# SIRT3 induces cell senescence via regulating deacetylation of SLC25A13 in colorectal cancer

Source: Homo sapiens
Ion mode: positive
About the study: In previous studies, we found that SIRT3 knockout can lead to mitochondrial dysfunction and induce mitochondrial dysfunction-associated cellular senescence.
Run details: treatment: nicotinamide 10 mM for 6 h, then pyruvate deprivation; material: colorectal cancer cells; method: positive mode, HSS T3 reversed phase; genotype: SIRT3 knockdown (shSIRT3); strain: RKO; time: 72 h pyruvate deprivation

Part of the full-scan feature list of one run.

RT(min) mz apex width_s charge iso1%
1.07 235.973 1.2e6 5 - -
1.07 201.096 8.1e5 6 - -
1.07 179.590 7.7e5 7 - -
1.07 159.013 6.4e5 7 - -
1.07 188.076 6.3e5 6 - -
1.07 105.007 5.9e5 3 - -
1.07 184.969 5.7e5 6 - -
1.07 185.065 5.7e5 5 - -
1.07 198.060 5.4e5 6 - -
1.07 119.019 5.4e5 7 - -
1.07 187.081 5.0e5 4 - -
1.07 231.034 4.7e5 5 - -
1.07 237.970 4.6e5 4 - -
1.07 203.075 4.2e5 6 - -
1.08 89.107 3.5e6 9 - -
1.08 241.998 2.1e6 4 1 28
1.08 118.035 2.0e6 5 - -
1.08 133.998 1.6e6 7 - -
1.08 177.024 1.1e6 7 - -
1.08 193.055 1.1e6 5 - -
1.08 249.924 8.3e5 7 - -
1.08 77.009 7.8e5 7 - -
1.08 142.034 7.6e5 6 - -
1.08 105.007 7.2e5 5 - -
1.08 286.957 6.2e5 3 - -
1.08 135.050 5.3e5 4 - -
1.08 358.172 5.0e5 9 - -
1.08 208.954 4.9e5 4 - -
1.08 83.536 4.9e5 6 - -
1.08 189.024 4.6e5 5 - -
1.08 261.029 4.5e5 3 - -
1.08 244.945 4.4e5 6 - -
1.08 170.029 4.4e5 5 - -
1.08 176.021 4.1e5 4 - -
1.08 94.045 3.9e5 5 - -
1.08 160.045 3.6e5 5 - -
1.08 91.542 3.3e5 5 - -
1.10 133.097 2.4e6 8 - -
1.10 146.158 3.7e5 8 - -
1.10 129.102 3.7e5 4 - -
1.11 100.024 4.9e6 5 - -
1.11 268.959 1.8e6 3 - -
1.11 318.936 1.7e6 3 - -
1.11 270.956 5.3e5 3 - -
1.11 215.087 5.2e5 5 - -
1.12 203.222 3.0e6 10 1 11
1.12 154.979 1.4e6 4 - -
1.12 386.922 1.3e6 3 - -
1.12 454.910 1.1e6 3 - -
1.12 136.969 6.9e5 3 - -
1.12 177.995 3.8e5 3 - -
1.14 680.865 3.2e6 5 1 26
1.14 748.852 2.6e6 5 1 27
1.14 657.869 1.5e6 5 1 53
1.14 590.883 9.0e5 4 - -
1.14 288.917 8.9e5 5 - -
1.14 147.162 6.9e5 15 - -
1.14 243.940 6.4e5 5 - -
1.14 665.855 5.4e5 4 - -
1.14 197.077 4.2e5 7 - -
1.14 379.914 3.8e5 4 - -
1.15 476.904 5.2e6 5 1 17
1.15 612.878 3.8e6 5 1 23
1.15 309.202 3.2e6 11 1 17
1.15 816.839 2.4e6 5 1 32
1.15 884.826 1.8e6 5 1 39
1.15 623.875 1.5e6 5 - -
1.15 691.862 1.4e6 5 2 45
1.15 725.856 1.3e6 4 1 67
1.15 952.814 1.2e6 5 1 29
1.15 589.882 1.2e6 5 2 44
1.15 239.160 1.2e6 12 - -
1.15 793.842 1.1e6 4 1 70
1.15 827.836 1.0e6 4 - -
1.15 759.849 9.8e5 5 2 50
1.15 929.816 9.3e5 4 1 38
1.15 733.842 9.0e5 4 - -
1.15 555.888 7.7e5 4 - -
1.15 963.810 6.5e5 4 - -
1.15 631.862 6.2e5 4 - -
1.15 356.904 6.2e5 5 - -
1.15 140.031 5.9e5 14 - -
1.15 801.829 5.6e5 4 - -
1.15 658.370 5.4e5 4 - -
1.15 624.377 5.2e5 4 - -
1.15 237.145 4.8e5 7 - -
1.15 628.852 4.7e5 4 - -
1.15 157.046 4.2e5 10 - -
1.15 120.987 4.0e5 6 - -
1.15 794.344 3.7e5 4 - -
1.15 937.803 3.2e5 4 - -
1.17 544.891 4.4e6 5 1 21
1.17 113.057 3.7e6 11 - -
1.17 635.374 1.4e6 4 - -
1.17 259.063 1.1e6 6 - -
1.17 711.348 1.0e6 4 - -
1.17 609.368 9.2e5 4 - -
1.17 771.347 8.4e5 4 - -
1.17 873.328 7.5e5 4 2 68
1.17 895.823 6.8e5 4 - -
1.17 1031.796 6.3e5 4 - -
1.17 666.985 4.9e5 4 - -
1.17 141.015 4.3e5 9 - -
1.17 696.838 3.6e5 4 - -
1.17 179.067 3.3e5 6 - -
1.17 393.081 3.2e5 4 - -
1.18 974.808 5.5e6 4 1 15
1.18 174.937 5.5e6 5 - -
1.18 736.853 4.9e6 4 - -
1.18 650.846 4.3e6 5 - -
1.18 710.846 4.2e6 3 - -
1.18 676.853 4.2e6 4 - -
1.18 804.840 3.2e6 4 1 19
1.18 574.872 3.1e6 3 - -
1.18 327.050 2.7e6 5 - -
1.18 1042.795 2.5e6 4 - -
1.18 854.807 2.5e6 4 - -
1.18 1008.801 2.3e6 4 - -
1.18 940.814 2.2e6 4 - -
1.18 872.827 2.0e6 4 1 25
1.18 922.794 1.8e6 4 - -
1.18 846.820 1.7e6 4 - -
1.18 168.146 1.7e6 7 - -
1.18 669.367 1.6e6 4 2 56
1.18 880.814 1.6e6 4 - -
1.18 567.387 1.6e6 4 - -
1.18 982.794 1.4e6 4 - -
1.18 601.380 1.4e6 4 2 56
1.18 703.361 1.4e6 4 - -
1.18 643.361 1.3e6 3 - -
1.18 752.826 1.2e6 3 - -
1.18 914.807 1.2e6 4 - -
1.18 1016.787 1.2e6 3 - -
1.18 78.095 1.1e6 4 - -
1.18 737.354 1.1e6 4 - -
1.18 805.341 1.1e6 4 2 56
1.18 745.341 9.8e5 4 - -
1.18 990.780 9.7e5 4 - -
1.18 380.895 9.4e5 4 - -
1.18 313.034 8.9e5 5 - -
1.18 839.335 8.8e5 4 - -
1.18 598.998 8.8e5 4 - -
1.18 861.829 8.4e5 5 - -
1.18 124.073 8.1e5 10 - -
1.18 767.835 7.7e5 4 - -
1.18 208.057 7.2e5 10 - -
1.18 779.336 6.7e5 4 - -
1.18 597.869 6.4e5 4 - -
1.18 137.093 6.3e5 10 - -
1.18 226.067 6.2e5 10 - -
1.18 160.967 6.0e5 5 - -
1.18 575.374 5.9e5 4 - -
1.18 78.094 5.8e5 4 - -
1.18 881.315 5.6e5 4 - -
1.18 290.084 5.0e5 7 - -
1.18 413.264 4.5e5 7 - -
1.18 263.145 4.4e5 10 - -
1.18 85.648 4.2e5 4 - -
1.18 245.047 4.1e5 5 - -
1.18 167.067 3.9e5 9 - -
1.18 93.202 3.7e5 4 - -
1.18 734.972 3.5e5 4 - -
1.20 106.950 4.4e6 5 - -
1.20 83.022 2.9e6 10 - -
1.20 185.041 2.9e6 11 - -
1.20 258.898 1.8e6 5 - -
1.20 135.002 1.8e6 9 - -
1.20 217.046 1.4e6 11 - -
1.20 166.047 1.3e6 12 - -
1.20 394.872 1.2e6 5 - -
1.20 136.047 1.1e6 10 - -
1.20 167.031 1.0e6 11 - -
1.20 301.139 1.0e6 10 - -
1.20 106.026 9.6e5 11 - -
1.20 195.098 8.4e5 10 - -
1.20 326.885 7.2e5 4 - -
1.20 211.093 6.9e5 10 - -
1.20 155.031 6.5e5 11 - -
1.20 139.036 6.4e5 8 - -
1.20 277.212 6.4e5 8 - -
1.20 195.062 6.1e5 5 - -
1.20 173.078 5.8e5 10 - -
1.20 82.027 5.6e5 5 - -
1.20 187.057 4.8e5 6 - -
1.20 209.077 4.8e5 11 - -
1.20 293.207 4.6e5 5 - -
1.20 217.104 3.5e5 7 - -
1.20 153.015 3.3e5 5 - -
1.21 248.890 5.3e6 3 - -
1.21 169.094 4.2e6 10 - -
1.21 191.076 3.9e6 8 - -
1.21 304.999 3.7e6 3 - -
1.21 186.911 3.7e6 3 - -
1.21 155.078 2.4e6 3 - -
1.21 177.060 2.2e6 11 - -
1.21 122.924 1.8e6 4 - -
1.21 207.050 1.4e6 4 - -
1.21 218.185 9.3e5 10 - -
1.21 183.062 4.0e5 9 - -
1.21 353.264 3.8e5 6 - -
1.23 358.861 4.8e6 3 - -
1.23 244.869 4.8e6 3 - -
1.23 352.896 4.3e6 4 - -
1.23 312.856 3.8e6 3 - -
1.23 210.934 3.5e6 3 - -
1.23 278.206 2.4e6 10 - -
1.23 306.848 2.1e6 3 - -
1.23 420.883 1.9e6 4 - -
1.23 116.040 5.3e5 10 - -
1.23 182.078 4.8e5 9 - -
1.24 282.843 3.9e6 4 - -
1.24 284.909 3.8e6 4 - -
1.24 406.791 2.6e6 3 - -
1.24 296.819 2.0e6 4 - -
1.24 408.788 2.0e6 3 - -
1.24 258.864 1.9e6 6 - -
1.24 534.733 1.1e6 3 - -
1.24 468.743 9.9e5 3 - -
1.24 325.176 4.6e5 3 - -
1.26 112.895 4.7e6 4 - -
1.26 402.822 4.2e6 3 - -
1.26 338.804 3.3e6 7 - -
1.26 150.932 3.3e6 3 - -
1.26 340.801 3.2e6 4 - -
1.26 234.893 3.1e6 3 - -
1.26 344.864 2.9e6 3 - -
1.26 290.854 2.6e6 3 - -
1.26 398.759 2.4e6 4 - -
1.26 466.746 2.0e6 3 - -
1.26 396.762 1.8e6 4 - -
1.26 200.858 1.7e6 4 - -
1.26 358.841 1.5e6 3 - -
1.26 464.749 1.5e6 3 - -
1.26 298.817 1.3e6 4 - -
1.26 164.908 1.3e6 3 - -
1.26 156.877 1.3e6 3 - -
1.26 260.861 1.2e6 8 - -
1.26 356.775 1.2e6 4 - -
1.26 418.796 1.2e6 3 - -
1.26 400.756 1.2e6 4 - -
1.26 354.778 1.2e6 4 - -
1.26 318.819 1.1e6 8 - -
1.26 342.798 1.1e6 4 - -
1.26 454.720 1.0e6 3 - -
1.26 524.705 1.0e6 3 - -
1.26 300.883 8.4e5 3 - -
1.26 472.691 7.8e5 3 - -
1.26 412.736 6.8e5 3 - -
1.26 474.689 5.7e5 3 - -
1.27 342.867 5.2e6 3 - -
1.27 258.816 4.9e6 4 - -
1.27 196.864 4.7e6 5 - -
1.27 400.825 4.7e6 3 - -
1.27 198.861 4.7e6 5 - -
1.27 282.822 4.4e6 3 - -
1.27 280.825 4.3e6 3 - -
1.27 224.864 4.3e6 4 - -
1.27 268.845 4.1e6 3 - -
1.27 222.028 4.0e6 4 - -
1.27 394.790 3.7e6 3 - -
1.27 272.793 3.7e6 4 - -
1.27 460.780 3.6e6 3 - -
1.27 340.780 3.5e6 3 - -
1.27 384.762 3.3e6 3 - -
1.27 380.768 3.3e6 3 - -
1.27 458.783 3.1e6 3 - -
1.27 120.003 2.7e6 3 - -
1.27 270.796 2.6e6 3 - -
1.27 350.809 2.5e6 3 - -
1.27 438.726 2.1e6 3 - -
1.27 210.887 2.1e6 4 - -
1.27 221.148 1.9e6 4 - -
1.27 292.851 1.8e6 3 - -
1.27 274.790 1.8e6 3 - -
1.27 468.812 1.8e6 3 - -
1.27 154.880 1.7e6 3 - -
1.27 212.838 1.6e6 3 - -
1.27 528.768 1.6e6 3 - -
1.27 114.892 1.5e6 3 - -
1.27 142.900 1.5e6 3 - -
1.27 416.799 1.5e6 3 - -
1.27 214.835 1.4e6 3 - -
1.27 404.819 1.3e6 3 - -
1.27 238.965 1.2e6 5 - -
1.27 332.749 1.2e6 3 - -
1.27 260.813 1.2e6 3 - -
1.27 360.838 1.2e6 3 - -
1.27 414.733 1.0e6 3 - -
1.27 514.676 9.6e5 3 - -
1.27 328.754 9.3e5 3 - -
1.27 516.673 8.3e5 3 - -
1.28 314.778 4.4e6 4 - -
1.28 150.013 4.3e6 4 - -
1.28 177.024 3.3e6 3 - -
1.28 372.736 3.2e6 4 - -
1.28 264.012 3.0e6 3 - -
1.28 169.985 2.7e6 4 - -
1.28 200.040 2.6e6 3 - -
1.28 316.775 2.6e6 4 - -
1.28 312.780 2.5e6 4 - -
1.28 430.694 2.5e6 4 - -
1.28 148.003 2.4e6 3 - -
1.28 207.971 2.4e6 6 - -
1.28 128.031 2.1e6 3 - -
1.28 199.990 1.6e6 4 - -
1.28 257.948 1.5e6 3 - -
1.28 388.710 1.3e6 4 - -
1.28 323.888 9.7e5 3 - -
1.28 316.822 9.6e5 5 - -
1.28 265.929 9.3e5 4 - -
1.28 325.885 7.9e5 3 - -
1.28 376.778 6.6e5 3 - -
1.28 574.631 6.0e5 3 - -
1.28 201.963 5.0e5 6 - -
1.30 143.987 5.1e6 3 - -
1.30 106.050 5.0e6 3 - -
1.30 155.042 4.5e6 4 - -
1.30 76.040 4.3e6 4 - -
1.30 91.058 4.2e6 3 - -
1.30 133.060 4.0e6 3 - -
1.30 238.044 3.9e6 4 - -
1.30 156.026 3.9e6 3 - -
1.30 178.008 3.6e6 4 - -
1.30 110.071 3.6e6 3 - -
1.30 221.987 3.5e6 3 - -
1.30 151.047 3.5e6 3 - -
1.30 122.081 3.4e6 3 - -
1.30 150.075 2.9e6 3 - -
1.30 260.026 2.8e6 4 - -
1.30 207.013 2.7e6 3 - -
1.30 293.082 1.9e6 3 - -
1.30 310.997 1.7e6 3 - -
1.30 194.101 1.5e6 3 - -
1.30 145.984 1.5e6 3 - -
1.31 132.065 3.8e6 4 - -
1.31 105.104 3.5e6 4 - -
1.31 180.002 3.0e6 3 - -
1.31 355.044 2.2e6 2 - -
1.31 126.021 1.8e6 7 - -
1.31 329.922 1.7e6 5 - -
1.31 274.067 8.5e5 2 - -
1.31 176.091 6.1e5 4 - -
1.33 399.142 5.5e6 4 - -
1.33 145.049 5.0e6 3 - -
1.33 271.963 4.6e6 5 - -
1.33 502.997 4.0e6 3 - -
1.33 481.016 3.2e6 3 - -
1.33 249.982 3.2e6 5 - -
1.33 333.062 2.9e6 3 - -
1.33 349.937 2.6e6 3 - -
1.33 296.064 2.3e6 3 - -
1.33 229.979 2.0e6 4 - -
1.33 273.960 1.7e6 5 - -
1.33 391.921 1.5e6 5 - -
1.33 287.937 1.4e6 5 - -
1.33 246.181 1.4e6 3 - -
1.33 149.057 1.3e6 3 - -
1.33 190.070 1.1e6 3 - -
1.33 230.062 9.4e5 3 - -
1.33 263.072 8.9e5 4 - -
1.33 96.841 8.2e5 10 - -
1.33 403.945 8.0e5 3 - -
1.33 355.945 7.0e5 3 - -
1.33 261.010 6.0e5 4 - -
1.34 327.955 3.4e6 3 - -
1.34 453.921 2.9e6 4 - -
1.34 269.038 2.8e6 4 - -
1.34 551.898 2.5e6 4 - -
1.34 622.956 1.8e6 3 - -
1.34 212.042 1.7e6 6 - -
1.34 644.936 1.6e6 3 - -
1.34 447.913 1.5e6 3 - -
1.34 573.879 1.5e6 5 - -
1.34 291.020 1.5e6 4 - -
1.34 305.974 1.4e6 2 - -
1.34 387.976 1.3e6 3 - -
1.34 323.010 1.3e6 4 - -
1.34 191.031 1.3e6 4 - -
1.34 469.895 1.2e6 4 - -
1.34 131.033 1.0e6 5 - -
1.34 82.065 7.1e5 8 - -
1.34 345.895 6.3e5 3 - -
1.34 764.893 6.3e5 3 - -
1.34 475.903 5.6e5 3 - -
1.35 104.071 5.3e6 4 - -
1.35 382.864 4.2e6 4 - -
1.35 81.070 4.1e6 5 - -
1.35 221.185 3.8e6 3 - -
1.35 233.062 3.2e6 4 - -
1.35 87.081 2.1e6 8 - -
1.35 189.134 1.9e6 2 - -
1.35 247.056 1.8e6 5 - -
1.35 116.994 1.6e6 6 - -
1.35 502.822 1.4e6 3 - -
1.35 219.046 1.3e6 5 - -
1.35 79.055 1.1e6 8 - -
1.35 398.837 1.0e6 4 - -
1.35 196.960 1.0e6 4 - -
1.35 153.075 8.1e5 4 - -
1.35 261.036 5.6e5 5 - -
